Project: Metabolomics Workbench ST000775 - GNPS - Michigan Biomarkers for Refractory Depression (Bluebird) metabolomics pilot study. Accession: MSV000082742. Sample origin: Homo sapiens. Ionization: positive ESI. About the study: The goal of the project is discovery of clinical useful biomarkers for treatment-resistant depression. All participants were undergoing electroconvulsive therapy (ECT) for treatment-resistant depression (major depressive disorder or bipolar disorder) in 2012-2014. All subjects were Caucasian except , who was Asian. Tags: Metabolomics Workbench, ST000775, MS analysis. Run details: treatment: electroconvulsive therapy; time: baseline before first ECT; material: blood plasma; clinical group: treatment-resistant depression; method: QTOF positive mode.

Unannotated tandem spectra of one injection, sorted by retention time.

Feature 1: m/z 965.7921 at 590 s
217.018; 0.08
429.372; 0.80
430.380; 0.03
445.367; 0.08
771.642; 1.00
965.794; 0.29

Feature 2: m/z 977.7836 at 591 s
59.061; 0.02
100.116; 0.02
253.086; 0.06
254.088; 0.02
429.380; 0.05
445.361; 0.02
473.289; 0.03
489.302; 0.01
533.307; 0.02
533.335; 0.03
572.481; 0.02
575.499; 0.02
576.507; 0.03
600.478; 0.02
690.434; 0.02
754.584; 0.02
771.622; 0.02
771.650; 0.14
772.670; 0.05
783.562; 0.10
783.602; 0.09
783.657; 0.19
847.644; 0.03
847.671; 0.02
902.763; 0.03
917.616; 0.02
924.581; 0.02
977.795; 1.00

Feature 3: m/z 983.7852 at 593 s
59.063; 0.03
184.078; 0.01
195.035; 0.03
429.371; 0.11
430.373; 0.02
430.385; 0.01
445.358; 0.05
446.360; 0.03
446.379; 0.02
503.426; 0.02
788.616; 0.03
789.616; 0.03
789.649; 0.02
797.655; 0.02
821.675; 0.01
898.655; 0.01
898.689; 0.06
898.721; 0.03
901.693; 0.04
901.748; 0.02
923.603; 0.02
923.676; 0.11
924.667; 0.03
925.672; 0.01
925.711; 0.03
939.680; 0.03
947.705; 0.02
983.781; 1.00

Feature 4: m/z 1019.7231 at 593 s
116.968; 0.06
195.035; 1.00
698.511; 0.02
874.681; 0.02
959.623; 0.03
1002.718; 0.03
1019.709; 0.57

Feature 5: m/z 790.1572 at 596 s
184.076; 0.47
490.491; 0.13
490.511; 0.15
491.414; 0.17
492.522; 0.13
493.403; 0.09
493.437; 0.12
495.438; 0.17
517.418; 0.27
519.421; 0.11
519.448; 0.09
521.461; 0.10
521.474; 0.09
523.459; 0.08
545.450; 0.15
549.488; 0.31
549.507; 0.11
551.504; 1.00
573.488; 0.09
575.497; 0.15
577.503; 0.10
605.545; 0.18
772.524; 0.08
772.733; 0.11
772.761; 0.13
773.666; 0.14
773.759; 0.10
787.395; 0.07

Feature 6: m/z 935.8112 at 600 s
59.063; 0.97
850.692; 1.00
875.616; 0.05
932.802; 0.07

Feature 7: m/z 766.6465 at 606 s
81.075; 0.06
109.105; 0.07
121.106; 0.05
123.115; 0.05
135.123; 0.08
149.135; 0.10
151.075; 0.15
163.155; 0.05
184.074; 0.19
313.298; 0.05
467.406; 0.78
492.423; 0.06
493.392; 0.17
493.426; 1.00
495.439; 0.51
509.467; 0.09
521.456; 0.87
523.464; 0.17
549.451; 0.05
549.472; 0.18
549.500; 0.45
551.497; 0.28
577.521; 0.56
693.547; 0.16
748.725; 0.06
749.625; 0.19
749.658; 0.35
764.199; 0.08

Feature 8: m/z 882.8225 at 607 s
285.221; 0.07
287.238; 0.07
299.261; 0.05
313.275; 0.05
325.275; 0.05
337.276; 0.04
339.290; 0.06
535.473; 0.09
537.483; 0.23
561.487; 1.00
563.502; 0.98
573.493; 0.09
575.498; 0.09
583.468; 0.14
584.573; 0.06
585.491; 0.20
587.506; 0.10
589.513; 0.05
595.471; 0.09
597.484; 0.16
599.496; 0.04
609.487; 0.24
611.502; 0.09
623.504; 0.29
625.520; 0.19
800.680; 0.55
864.810; 0.42
865.725; 0.54

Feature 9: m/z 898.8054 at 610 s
261.222; 0.04
339.287; 0.05
340.292; 0.04
549.481; 0.06
550.489; 0.10
551.492; 0.08
574.490; 0.06
575.500; 0.17
576.506; 0.27
577.508; 0.27
597.486; 0.15
598.490; 0.39
599.497; 0.63
600.506; 0.58
601.511; 0.82
602.522; 0.49
603.524; 0.56
604.536; 0.06
605.539; 0.07
623.500; 0.05
624.505; 0.18
625.509; 0.26
626.520; 0.11
627.524; 0.13
863.735; 0.12
880.742; 0.04
881.749; 1.00
895.889; 0.07

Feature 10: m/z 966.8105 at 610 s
59.064; 0.01
88.077; 0.04
429.373; 0.10
430.380; 0.13
431.386; 0.05
445.367; 0.09
446.371; 0.08
486.408; 0.01
488.432; 0.05
489.436; 0.05
503.426; 0.02
504.427; 0.03
505.446; 0.01
575.506; 0.04
577.519; 0.02
653.551; 0.01
825.694; 0.01
906.689; 0.01
949.769; 0.01
963.729; 0.01
966.807; 1.00

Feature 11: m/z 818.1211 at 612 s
184.073; 0.29
518.529; 0.48
519.420; 0.15
519.443; 0.33
520.467; 0.16
520.530; 0.18
521.452; 1.00
523.457; 0.11
523.483; 0.22
538.545; 0.15
545.449; 0.82
547.444; 0.16
547.463; 0.12
547.487; 0.35
551.489; 0.57
551.505; 0.44
573.482; 0.24
573.521; 0.24
575.484; 0.14
575.507; 0.14
577.521; 0.45
579.531; 0.29
601.522; 0.66
760.566; 0.13
760.596; 0.10
800.756; 0.26
800.793; 0.50
801.689; 0.40

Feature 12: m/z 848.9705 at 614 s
239.237; 0.02
263.237; 0.04
264.241; 0.04
265.250; 0.02
313.273; 0.03
314.279; 0.02
547.471; 0.16
548.476; 0.43
549.482; 0.69
550.490; 0.88
551.493; 0.88
552.507; 0.11
553.512; 0.11
573.487; 0.28
574.490; 0.81
575.494; 1.00
576.506; 0.68
577.509; 0.79
578.522; 0.06
579.526; 0.07
601.519; 0.10
602.523; 0.35
603.526; 0.49
604.536; 0.03
605.540; 0.03
813.721; 0.09
831.732; 0.35
846.035; 0.06

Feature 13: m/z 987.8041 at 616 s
59.062; 0.03
195.037; 0.17
196.039; 0.02
510.418; 0.04
549.487; 0.02
877.745; 0.02
902.672; 0.04
905.736; 0.13
905.771; 0.04
927.690; 1.00
928.678; 0.10
928.741; 0.03
928.809; 0.02
929.730; 0.03
929.774; 0.03
984.494; 0.02
987.805; 0.82

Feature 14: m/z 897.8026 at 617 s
201.165; 0.05
203.180; 0.06
269.228; 0.05
285.222; 0.07
287.238; 0.07
313.274; 0.17
314.278; 0.08
339.290; 0.07
549.484; 0.17
550.489; 0.25
551.503; 0.36
552.507; 0.55
575.502; 0.54
576.506; 0.94
577.518; 0.57
578.522; 1.00
597.484; 0.15
598.490; 0.29
599.501; 0.17
600.503; 0.28
601.521; 0.06
602.521; 0.06
623.504; 0.35
624.506; 0.83
626.518; 0.12
862.727; 0.06
880.746; 0.75
894.895; 0.09

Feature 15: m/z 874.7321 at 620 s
243.212; 0.04
244.214; 0.04
261.222; 0.08
262.226; 0.07
263.234; 0.05
264.240; 0.04
313.273; 0.07
314.278; 0.06
339.289; 0.05
340.292; 0.05
550.491; 0.06
551.495; 0.06
552.505; 0.04
573.485; 0.17
574.490; 0.48
575.496; 0.74
576.504; 0.82
577.509; 0.97
578.520; 0.68
579.524; 0.69
599.502; 0.27
600.505; 0.84
601.509; 1.00
602.519; 0.14
603.523; 0.17
839.737; 0.17
857.748; 0.81
871.968; 0.08

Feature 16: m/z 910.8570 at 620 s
203.180; 0.04
262.253; 0.06
264.269; 0.06
269.228; 0.04
287.239; 0.07
327.287; 0.04
337.274; 0.04
339.289; 0.05
563.499; 0.18
577.515; 0.06
587.503; 0.05
589.518; 1.00
591.534; 0.16
599.503; 0.03
601.517; 0.10
611.502; 0.23
612.604; 0.15
613.517; 0.19
615.534; 0.03
623.500; 0.23
625.516; 0.22
630.615; 0.06
637.518; 0.11
651.534; 0.06
828.710; 0.05
875.754; 0.04
892.845; 0.75
893.757; 0.42

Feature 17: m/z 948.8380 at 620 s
203.180; 0.04
265.252; 0.04
269.227; 0.04
287.237; 0.04
293.225; 0.03
295.242; 0.03
311.238; 0.06
313.258; 0.13
337.273; 0.04
339.288; 0.14
575.501; 0.37
599.498; 0.08
601.517; 1.00
603.533; 0.97
623.502; 0.06
625.515; 0.34
627.532; 0.69
629.548; 0.10
647.497; 0.07
649.517; 0.75
651.532; 0.40
653.549; 0.10
675.534; 0.37
830.710; 0.05
866.729; 0.06
913.759; 0.07
931.769; 0.86
945.747; 0.08

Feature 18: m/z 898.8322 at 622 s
203.180; 0.05
243.212; 0.05
261.223; 0.09
263.238; 0.05
265.254; 0.05
269.227; 0.07
287.238; 0.13
289.254; 0.05
313.273; 0.15
337.275; 0.07
339.290; 0.18
549.488; 0.17
551.502; 0.21
573.487; 0.05
575.502; 0.60
577.516; 0.97
597.487; 0.30
599.501; 1.00
601.516; 0.93
603.532; 0.80
605.548; 0.05
625.516; 0.90
627.533; 0.16
653.549; 0.04
863.747; 0.19
880.844; 0.08
881.755; 0.92
895.900; 0.10

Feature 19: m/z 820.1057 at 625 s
135.118; 0.03
252.279; 0.04
311.254; 0.02
519.446; 0.09
519.486; 0.12
520.445; 0.12
520.553; 0.09
521.455; 0.77
522.430; 0.06
523.467; 1.00
538.562; 0.06
546.465; 0.06
547.440; 0.37
547.469; 0.58
548.462; 0.13
549.457; 0.19
549.485; 0.22
549.499; 0.03
551.483; 0.10
574.473; 0.10
574.501; 0.10
575.496; 0.34
575.511; 0.34
577.511; 0.29
603.820; 0.13
761.584; 0.04
784.784; 0.04
802.792; 0.12

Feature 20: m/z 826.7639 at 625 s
240.243; 0.01
495.438; 0.01
523.463; 0.03
524.472; 0.04
525.477; 0.08
526.477; 0.10
527.483; 0.06
549.466; 0.01
549.495; 0.01
550.490; 0.06
551.493; 0.16
552.495; 0.26
553.499; 0.19
554.512; 0.07
555.513; 0.05
578.522; 0.02
579.501; 0.01
579.526; 0.04
580.527; 0.10
581.531; 0.06
608.571; 0.01
609.567; 0.01
809.740; 0.01
824.141; 0.01
826.764; 1.00

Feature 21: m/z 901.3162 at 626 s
265.255; 0.02
287.238; 0.03
288.239; 0.03
314.277; 0.03
339.291; 0.04
576.508; 0.03
577.517; 0.12
578.520; 0.31
579.521; 0.35
580.526; 0.10
599.491; 0.04
600.507; 0.07
601.516; 1.00
602.521; 0.68
603.529; 0.46
604.535; 0.33
626.522; 0.08
627.520; 0.11
628.528; 0.05
629.535; 0.02
883.769; 0.16
884.771; 0.16

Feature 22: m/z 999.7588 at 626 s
100.113; 0.04
116.968; 0.04
195.036; 1.00
575.501; 0.02
601.513; 0.02
879.724; 0.02
904.742; 0.02
939.743; 0.08
999.750; 0.81

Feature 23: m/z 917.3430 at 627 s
610.905; 0.03
611.880; 0.19
612.883; 1.00
613.890; 0.77
614.895; 0.12
914.398; 0.03
917.340; 0.74

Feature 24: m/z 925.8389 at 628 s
203.180; 0.05
269.228; 0.06
287.237; 0.10
288.240; 0.05
313.255; 0.05
339.290; 0.10
340.295; 0.05
341.307; 0.03
576.506; 0.03
577.518; 0.16
578.520; 0.24
601.516; 0.03
602.520; 0.06
603.534; 0.59
604.537; 1.00
605.551; 0.03
606.549; 0.05
623.504; 0.08
624.507; 0.16
625.518; 0.27
626.522; 0.52
627.535; 0.09
628.539; 0.17
651.530; 0.13
652.537; 0.27
890.761; 0.05
908.778; 0.55
922.830; 0.05

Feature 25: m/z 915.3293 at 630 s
59.063; 0.02
609.867; 0.11
610.872; 0.80
611.878; 0.88
612.884; 0.58
613.890; 0.25
614.891; 0.04
912.389; 0.02
915.328; 1.00

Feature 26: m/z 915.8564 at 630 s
59.064; 0.22
609.867; 0.03
610.871; 0.29
611.878; 1.00
612.884; 0.87
613.890; 0.38
614.890; 0.05
897.872; 0.02
912.865; 0.02

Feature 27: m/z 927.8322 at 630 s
289.253; 0.03
339.288; 0.03
577.517; 0.02
578.525; 0.07
579.525; 0.08
580.530; 0.06
599.499; 0.07
600.508; 0.14
601.516; 0.23
602.522; 0.43
603.535; 0.22
604.535; 0.40
605.541; 0.12
606.545; 0.09
607.553; 0.03
612.886; 0.04
613.893; 0.04
625.514; 0.05
626.518; 0.07
627.531; 0.52
628.536; 1.00
629.545; 0.31
630.554; 0.67
632.565; 0.03
653.541; 0.03
654.548; 0.06
892.784; 0.08
910.790; 0.74

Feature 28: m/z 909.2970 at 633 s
578.528; 0.02
599.506; 0.02
601.513; 0.03
603.533; 0.02
604.831; 0.10
604.856; 0.02
605.542; 0.02
605.841; 0.13
606.849; 0.17
607.844; 0.12
608.855; 0.08
609.859; 0.11
610.873; 0.08
611.883; 0.01
612.877; 0.04
613.904; 0.01
621.479; 0.02
623.488; 0.06
626.508; 0.04
627.530; 0.06
650.504; 0.02
653.552; 0.02
891.740; 0.02
902.880; 0.02
905.749; 0.49
906.792; 0.03
906.842; 0.01
909.292; 1.00

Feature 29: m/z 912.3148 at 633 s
203.180; 0.01
264.269; 0.03
269.225; 0.02
287.238; 0.03
327.291; 0.01
339.291; 0.02
565.522; 0.01
591.528; 0.29
603.529; 0.02
606.839; 0.02
607.853; 0.19
608.856; 0.22
609.864; 0.24
610.871; 0.16
611.497; 0.02
611.877; 0.11
612.880; 0.08
613.517; 0.06
613.881; 0.05
614.621; 0.03
625.516; 0.06
627.523; 0.01
630.608; 0.01
639.518; 0.01
894.861; 0.15
895.769; 0.07
909.863; 0.02
912.312; 1.00

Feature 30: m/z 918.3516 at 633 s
612.884; 0.15
613.889; 1.00
614.896; 0.14
918.347; 0.96

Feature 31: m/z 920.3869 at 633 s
577.517; 0.02
612.901; 0.03
613.888; 0.43
614.893; 0.87
615.898; 1.00
616.903; 0.04

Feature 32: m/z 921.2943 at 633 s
88.080; 0.01
577.522; 0.02
578.530; 0.01
605.558; 0.01
611.878; 0.01
612.891; 0.01
613.899; 0.03
614.891; 0.09
615.894; 0.13
616.899; 0.11
632.860; 0.01
636.630; 0.01
636.937; 0.01
904.338; 0.01
918.323; 0.01
918.774; 0.01
921.307; 1.00

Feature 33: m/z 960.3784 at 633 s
59.062; 0.05
59.071; 0.01
88.077; 0.03
100.111; 0.01
100.119; 0.01
116.106; 0.02
314.108; 0.01
576.506; 0.02
589.525; 0.02
590.416; 0.01
603.540; 0.01
612.875; 0.01
632.938; 0.01
884.802; 0.01
885.798; 0.03
889.818; 0.01
925.760; 0.01
925.789; 0.03
925.810; 0.02
943.593; 0.03
943.777; 0.02
943.841; 0.06
960.371; 1.00

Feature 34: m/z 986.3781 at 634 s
88.077; 0.09
100.110; 0.05
100.115; 0.02
551.483; 0.24
575.497; 0.11
653.551; 0.03
824.759; 0.13
824.783; 0.03
856.771; 0.13
969.623; 0.11
969.781; 0.04
986.386; 1.00

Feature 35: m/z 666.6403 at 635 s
135.118; 0.02
147.117; 0.03
159.118; 0.02
161.132; 0.03
162.135; 0.02
367.335; 0.20
368.339; 0.48
369.348; 0.76
370.355; 1.00
371.359; 0.73
649.574; 0.04

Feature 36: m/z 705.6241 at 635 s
59.063; 0.34
184.072; 0.02
195.028; 0.02
511.303; 0.04
647.416; 0.02
705.629; 1.00

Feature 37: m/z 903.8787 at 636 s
265.253; 0.02
578.514; 0.04
579.522; 0.08
580.531; 0.09
581.535; 0.07
582.542; 0.04
601.511; 0.04
602.517; 0.08
603.532; 0.54
604.537; 1.00
605.544; 0.05
606.547; 0.06
607.554; 0.02
608.559; 0.03
628.537; 0.02
629.544; 0.06
630.548; 0.05
886.784; 0.13

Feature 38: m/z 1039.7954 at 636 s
195.034; 0.22
207.122; 0.02
367.380; 0.02
369.368; 0.02
577.521; 0.06
578.521; 0.06
603.598; 0.03
845.678; 0.02
855.738; 0.12
855.763; 0.03
856.774; 0.08
877.778; 0.21
877.819; 0.05
881.672; 0.05
881.751; 1.00
881.843; 0.03
957.801; 0.04
979.635; 0.03
1022.726; 0.02
1022.757; 0.02

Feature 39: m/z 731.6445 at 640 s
59.064; 0.27
133.093; 0.01
177.114; 0.01
184.073; 0.09
193.199; 0.01
722.946; 0.05
731.640; 1.00

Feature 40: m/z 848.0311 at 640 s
547.464; 0.17
547.480; 0.09
548.468; 0.13
548.487; 0.13
549.490; 0.78
550.489; 0.55
550.540; 0.08
551.505; 0.37
552.526; 0.07
565.515; 0.09
573.474; 0.17
573.495; 0.10
573.525; 0.06
574.492; 0.61
574.600; 0.10
575.498; 1.00
576.506; 0.53
577.517; 0.31
578.521; 0.08
588.527; 0.08
601.518; 0.11
602.502; 0.12
602.529; 0.25
603.533; 0.08
789.630; 0.06
812.689; 0.05
830.736; 0.21
830.804; 0.07

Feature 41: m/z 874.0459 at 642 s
263.241; 0.03
313.271; 0.05
338.283; 0.03
339.283; 0.03
551.501; 0.08
552.503; 0.08
573.491; 0.14
574.491; 0.27
574.586; 0.09
575.500; 0.81
576.503; 1.00
576.563; 0.03
577.518; 0.51
578.517; 0.19
591.534; 0.04
599.503; 0.19
599.530; 0.04
600.503; 0.66
600.601; 0.03
601.516; 0.35
602.519; 0.11
603.516; 0.04
603.537; 0.03
838.729; 0.03
856.741; 0.39
856.867; 0.04

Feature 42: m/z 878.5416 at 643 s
265.252; 0.02
575.499; 0.11
576.506; 0.30
577.513; 0.63
578.521; 1.00
579.524; 0.99
580.536; 0.29
581.539; 0.27
603.533; 0.26
604.536; 0.81
605.540; 0.84
606.551; 0.05
607.557; 0.06
861.774; 0.08
875.988; 0.04

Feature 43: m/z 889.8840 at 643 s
264.269; 0.09
566.517; 0.05
576.505; 0.13
577.507; 0.10
578.518; 0.15
579.525; 0.12
580.522; 0.03
580.541; 0.05
581.537; 0.05
589.516; 0.46
590.522; 1.00
591.534; 0.18
592.534; 0.12
601.510; 0.03
602.520; 0.09
603.535; 0.26
604.534; 0.62
605.545; 0.10
605.603; 0.09
615.539; 0.04
615.620; 0.08
616.535; 0.17
632.625; 0.09
633.638; 0.15
804.541; 0.03
829.552; 0.03
871.865; 0.50
872.779; 0.09

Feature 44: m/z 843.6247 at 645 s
116.968; 0.04
195.036; 1.00
537.484; 0.02
565.526; 0.03
573.492; 0.02
841.013; 0.02
843.614; 0.16

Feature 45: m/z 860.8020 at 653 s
537.496; 0.03
537.526; 0.04
549.483; 0.02
559.515; 0.03
561.521; 0.50
563.537; 0.93
565.549; 0.12
573.492; 0.05
573.519; 0.02
575.503; 0.25
577.516; 0.04
579.527; 0.03
587.530; 1.00
589.547; 0.17
589.572; 0.05
601.513; 0.23
603.528; 0.03
604.525; 0.03
825.760; 0.02
843.732; 0.02
843.777; 0.32
857.738; 0.12
857.773; 0.12
858.026; 0.05

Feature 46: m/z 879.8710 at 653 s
239.236; 0.03
265.252; 0.04
266.256; 0.02
267.268; 0.03
313.272; 0.02
341.304; 0.02
551.498; 0.03
552.503; 0.04
577.514; 0.76
578.517; 0.94
579.529; 0.73
580.532; 0.88
604.608; 0.03
605.544; 0.75
606.548; 1.00
607.567; 0.03
608.563; 0.07
862.789; 0.09
876.997; 0.07

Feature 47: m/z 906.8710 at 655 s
265.252; 0.02
576.504; 0.04
577.516; 0.33
578.519; 0.06
579.523; 0.06
603.533; 0.26
604.536; 0.73
605.541; 0.93
606.551; 0.86
607.555; 1.00
608.569; 0.18
609.570; 0.20
631.562; 0.02
632.566; 0.09
633.577; 0.35
889.813; 0.09
903.924; 0.05

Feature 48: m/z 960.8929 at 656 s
100.113; 0.06
415.355; 0.01
441.370; 0.01
645.520; 0.03
673.515; 0.03
737.637; 0.23
909.781; 0.03
925.781; 0.02
943.807; 0.13
960.882; 1.00

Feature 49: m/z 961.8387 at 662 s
100.111; 0.04
235.092; 0.06
415.356; 0.05
441.376; 0.04
488.387; 0.04
543.437; 0.03
543.460; 0.04
544.444; 0.06
603.528; 0.04
646.526; 0.13
655.551; 0.05
673.515; 0.07
673.538; 0.05
674.521; 0.22
737.640; 0.26
738.643; 0.76
926.753; 0.05
926.805; 0.19
944.804; 1.00
958.710; 0.05

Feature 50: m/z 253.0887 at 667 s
59.064; 0.44
88.938; 0.03
114.953; 0.03
116.969; 0.78
134.979; 0.07
152.989; 0.03
195.037; 1.00
253.090; 0.09

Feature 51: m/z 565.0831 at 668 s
116.969; 0.03
195.037; 0.24
268.952; 0.04
310.998; 0.05
329.010; 0.12
353.041; 0.03
371.055; 1.00
565.084; 0.08
